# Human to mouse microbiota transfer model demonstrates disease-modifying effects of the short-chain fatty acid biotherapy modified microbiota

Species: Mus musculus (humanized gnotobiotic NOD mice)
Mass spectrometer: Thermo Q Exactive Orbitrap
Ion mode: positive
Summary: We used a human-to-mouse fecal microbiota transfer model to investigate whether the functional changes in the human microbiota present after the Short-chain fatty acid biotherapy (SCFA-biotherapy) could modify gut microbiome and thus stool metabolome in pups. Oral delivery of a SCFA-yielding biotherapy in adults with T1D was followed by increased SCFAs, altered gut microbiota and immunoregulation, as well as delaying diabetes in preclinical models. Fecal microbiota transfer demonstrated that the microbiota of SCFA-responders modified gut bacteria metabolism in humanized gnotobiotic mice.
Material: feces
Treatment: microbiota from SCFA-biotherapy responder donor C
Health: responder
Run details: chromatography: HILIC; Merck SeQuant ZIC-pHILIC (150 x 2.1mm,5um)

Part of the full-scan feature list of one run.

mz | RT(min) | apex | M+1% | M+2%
296.1608 | 13.58 | 4.7e6 | - | -
325.1760 | 13.58 | 3.5e6 | - | -
228.0869 | 13.58 | 3.4e6 | - | -
308.1201 | 13.58 | 1.7e6 | - | -
360.1660 | 13.58 | 1.4e6 | - | -
268.1038 | 13.58 | 1.1e6 | - | -
364.1988 | 13.59 | 5.5e6 | - | -
172.1198 | 13.59 | 5.0e6 | - | -
407.1663 | 13.59 | 4.4e6 | 17 | -
211.0585 | 13.59 | 1.9e6 | - | -
399.1383 | 13.59 | 1.2e6 | - | -
275.1606 | 13.61 | 3.6e6 | - | -
377.1550 | 13.61 | 1.4e6 | - | -
349.1728 | 13.61 | 1.3e6 | - | -
278.1438 | 13.61 | 1.2e6 | - | -
202.1192 | 13.61 | 1.2e6 | - | -
304.1493 | 13.62 | 4.1e6 | 19 | -
315.1145 | 13.62 | 1.9e6 | - | -
193.0825 | 13.62 | 1.5e6 | - | -
401.1677 | 13.62 | 1.4e6 | - | -
346.1975 | 13.62 | 1.3e6 | - | -
350.1716 | 13.62 | 1.1e6 | - | -
326.1710 | 13.64 | 1.9e6 | - | -
162.6000 | 13.64 | 1.6e6 | - | -
304.1220 | 13.64 | 1.4e6 | - | -
358.1625 | 13.64 | 1.3e6 | - | -
389.2031 | 13.64 | 1.3e6 | - | -
335.1615 | 13.64 | 1.3e6 | - | -
118.0865 | 13.65 | 4.6e6 | - | -
271.1289 | 13.65 | 3.7e6 | - | -
168.0621 | 13.65 | 1.3e6 | - | -
252.1446 | 13.67 | 1.2e6 | - | -
367.1872 | 13.67 | 1.1e6 | - | -
248.1245 | 13.68 | 4.5e6 | - | -
150.0765 | 13.68 | 3.4e6 | - | -
336.0918 | 13.68 | 3.0e6 | - | -
169.0741 | 13.68 | 2.4e6 | - | -
284.1442 | 13.68 | 1.7e6 | - | -
396.1887 | 13.68 | 1.6e6 | - | -
226.1078 | 13.68 | 1.3e6 | - | -
218.1141 | 13.70 | 2.9e6 | - | -
184.0722 | 13.70 | 2.3e6 | - | -
212.0413 | 13.70 | 1.9e6 | - | -
378.1757 | 13.70 | 1.2e6 | - | -
130.0865 | 13.71 | 5.8e6 | - | -
344.1554 | 13.71 | 1.6e6 | - | -
307.0987 | 13.71 | 1.5e6 | - | -
458.1887 | 13.71 | 1.1e6 | - | -
95.0602 | 13.73 | 2.1e6 | - | -
329.1465 | 13.73 | 2.0e6 | - | -
132.0658 | 13.75 | 4.8e6 | - | -
360.0705 | 13.75 | 2.4e6 | - | -
252.0972 | 13.75 | 1.6e6 | - | -
147.0227 | 13.75 | 1.2e6 | - | -
276.1566 | 13.75 | 1.2e6 | - | -
294.1817 | 13.76 | 1.7e6 | - | -
112.0395 | 13.76 | 1.7e6 | - | -
345.1784 | 13.76 | 1.4e6 | - | -
145.0975 | 13.76 | 1.3e6 | - | -
341.1840 | 13.76 | 1.2e6 | - | -
274.1040 | 13.78 | 5.8e6 | - | -
348.0708 | 13.78 | 2.0e6 | - | -
332.1326 | 13.78 | 1.9e6 | - | -
233.1501 | 13.78 | 1.4e6 | - | -
314.1361 | 13.79 | 1.7e6 | - | -
353.1463 | 13.79 | 1.4e6 | - | -
260.0769 | 13.79 | 1.2e6 | - | -
300.1672 | 13.79 | 1.1e6 | - | -
288.1210 | 13.81 | 1.8e6 | - | -
135.0556 | 13.82 | 2.4e6 | - | -
242.1338 | 13.82 | 1.6e6 | - | -
121.0686 | 13.82 | 1.3e6 | - | -
270.1193 | 13.82 | 1.1e6 | - | -
324.1296 | 13.84 | 1.9e6 | - | -
88.0393 | 13.84 | 1.4e6 | - | -
308.1972 | 13.84 | 1.1e6 | - | -
187.1083 | 13.85 | 3.9e6 | 11 | -
277.1041 | 13.85 | 2.0e6 | - | -
398.2035 | 13.87 | 1.8e6 | - | -
476.2359 | 13.87 | 1.4e6 | - | -
188.0672 | 13.87 | 1.4e6 | - | -
357.1810 | 13.87 | 1.2e6 | - | -
148.0971 | 13.88 | 4.1e6 | - | -
294.1061 | 13.88 | 3.3e6 | - | -
178.1080 | 13.88 | 1.7e6 | - | -
227.1020 | 13.88 | 1.6e6 | - | -
243.1089 | 13.88 | 1.1e6 | - | -
192.0871 | 13.90 | 3.5e6 | - | -
173.0926 | 13.90 | 3.1e6 | - | -
227.1396 | 13.90 | 2.3e6 | - | -
351.2282 | 13.90 | 2.0e6 | - | -
329.1324 | 13.90 | 1.4e6 | - | -
316.1506 | 13.91 | 5.2e6 | - | -
208.6113 | 13.91 | 2.9e6 | - | -
306.1187 | 13.91 | 2.7e6 | - | -
132.1022 | 13.91 | 2.2e6 | - | -
262.1286 | 13.91 | 1.2e6 | - | -
309.1813 | 13.93 | 2.1e6 | - | -
217.6165 | 13.93 | 2.0e6 | - | -
359.1938 | 13.93 | 1.4e6 | - | -
398.1960 | 13.93 | 1.1e6 | - | -
226.0827 | 13.94 | 2.6e6 | - | -
283.1643 | 13.94 | 2.4e6 | - | -
312.1553 | 13.94 | 2.1e6 | - | -
229.0820 | 13.94 | 2.1e6 | - | -
257.1250 | 13.94 | 1.6e6 | - | -
286.1765 | 13.96 | 4.5e6 | - | -
220.1298 | 13.96 | 2.2e6 | - | -
387.1893 | 13.96 | 2.2e6 | - | -
403.1946 | 13.96 | 1.3e6 | - | -
274.1881 | 13.97 | 2.1e6 | - | -
226.1189 | 13.97 | 1.7e6 | - | -
90.0551 | 13.97 | 1.6e6 | - | -
283.1284 | 13.97 | 1.5e6 | - | -
369.1880 | 13.97 | 1.4e6 | - | -
191.1032 | 13.97 | 1.4e6 | - | -
388.1862 | 13.97 | 1.2e6 | - | -
412.1841 | 13.97 | 1.1e6 | - | -
313.1760 | 13.99 | 4.3e6 | - | -
258.1332 | 13.99 | 3.1e6 | - | -
250.1292 | 13.99 | 2.9e6 | - | -
434.2255 | 13.99 | 2.7e6 | - | -
162.1129 | 13.99 | 2.1e6 | - | -
340.1616 | 13.99 | 1.3e6 | - | -
308.1597 | 13.99 | 1.1e6 | - | -
373.1729 | 14.00 | 4.0e6 | - | -
278.0640 | 14.00 | 3.2e6 | - | -
300.1922 | 14.00 | 3.1e6 | - | -
204.0985 | 14.00 | 2.7e6 | - | -
145.1087 | 14.00 | 1.2e6 | - | -
365.1062 | 14.02 | 1.1e6 | - | -
393.1507 | 14.05 | 2.7e6 | - | -
261.1448 | 14.05 | 2.7e6 | - | -
246.1816 | 14.05 | 1.3e6 | - | -
193.0702 | 14.05 | 1.1e6 | - | -
252.1085 | 14.06 | 4.8e6 | - | -
280.0922 | 14.06 | 4.5e6 | - | -
215.0533 | 14.06 | 2.9e6 | - | -
177.0955 | 14.06 | 1.5e6 | - | -
406.2195 | 14.06 | 1.3e6 | - | -
314.1240 | 14.10 | 1.1e6 | - | -
420.1615 | 14.10 | 1.1e6 | - | -
246.1088 | 14.11 | 4.8e6 | - | -
130.0977 | 14.11 | 4.6e6 | - | -
329.2551 | 14.11 | 3.2e6 | 18 | -
210.0976 | 14.11 | 2.8e6 | - | -
178.0715 | 14.11 | 1.8e6 | - | -
390.2004 | 14.11 | 1.5e6 | - | -
214.1191 | 14.11 | 1.3e6 | - | -
382.1710 | 14.11 | 1.2e6 | - | -
284.1607 | 14.11 | 1.2e6 | - | -
347.1811 | 14.13 | 1.2e6 | - | -
245.0750 | 14.16 | 3.1e6 | - | -
219.1344 | 14.16 | 1.8e6 | - | -
238.0924 | 14.16 | 1.7e6 | - | -
353.1710 | 14.16 | 1.3e6 | - | -
319.1627 | 14.16 | 1.2e6 | - | -
227.0645 | 14.16 | 1.2e6 | - | -
234.1340 | 14.16 | 1.1e6 | - | -
232.0822 | 14.17 | 4.1e6 | - | -
382.1974 | 14.17 | 1.6e6 | - | -
254.0646 | 14.17 | 1.3e6 | - | -
223.0927 | 14.20 | 4.9e6 | - | -
294.1668 | 14.22 | 2.6e6 | - | -
313.1378 | 14.22 | 2.1e6 | - | -
394.2097 | 14.22 | 1.6e6 | - | -
348.1282 | 14.22 | 1.6e6 | - | -
343.1490 | 14.23 | 2.3e6 | - | -
423.2241 | 14.23 | 2.1e6 | - | -
433.1923 | 14.23 | 1.6e6 | - | -
241.1186 | 14.23 | 1.3e6 | - | -
217.0824 | 14.23 | 1.1e6 | - | -
278.0877 | 14.23 | 1.1e6 | - | -
180.0871 | 14.25 | 3.6e6 | - | -
341.1702 | 14.25 | 3.4e6 | - | -
254.1503 | 14.25 | 1.3e6 | - | -
380.1568 | 14.25 | 1.1e6 | - | -
174.0878 | 14.26 | 3.2e6 | - | -
426.1993 | 14.26 | 2.6e6 | - | -
233.1136 | 14.26 | 2.2e6 | - | -
321.1295 | 14.26 | 2.2e6 | - | -
154.0978 | 14.26 | 2.1e6 | - | -
198.0879 | 14.26 | 1.4e6 | - | -
148.0727 | 14.26 | 1.4e6 | - | -
220.0820 | 14.28 | 3.3e6 | - | -
380.1850 | 14.28 | 3.2e6 | - | -
263.1241 | 14.28 | 2.2e6 | - | -
385.2449 | 14.28 | 1.8e6 | - | -
285.1572 | 14.28 | 1.7e6 | - | -
348.1902 | 14.28 | 1.1e6 | - | -
354.1667 | 14.28 | 1.1e6 | - | -
292.1589 | 14.29 | 3.1e6 | - | -
318.1305 | 14.29 | 2.7e6 | - | -
192.0248 | 14.29 | 1.3e6 | - | -
386.1916 | 14.31 | 3.4e6 | - | -
384.2124 | 14.31 | 2.4e6 | - | -
278.1503 | 14.31 | 2.1e6 | - | -
325.1761 | 14.31 | 2.1e6 | - | -
311.1602 | 14.32 | 4.5e6 | 14 | -
302.1706 | 14.32 | 2.2e6 | - | -
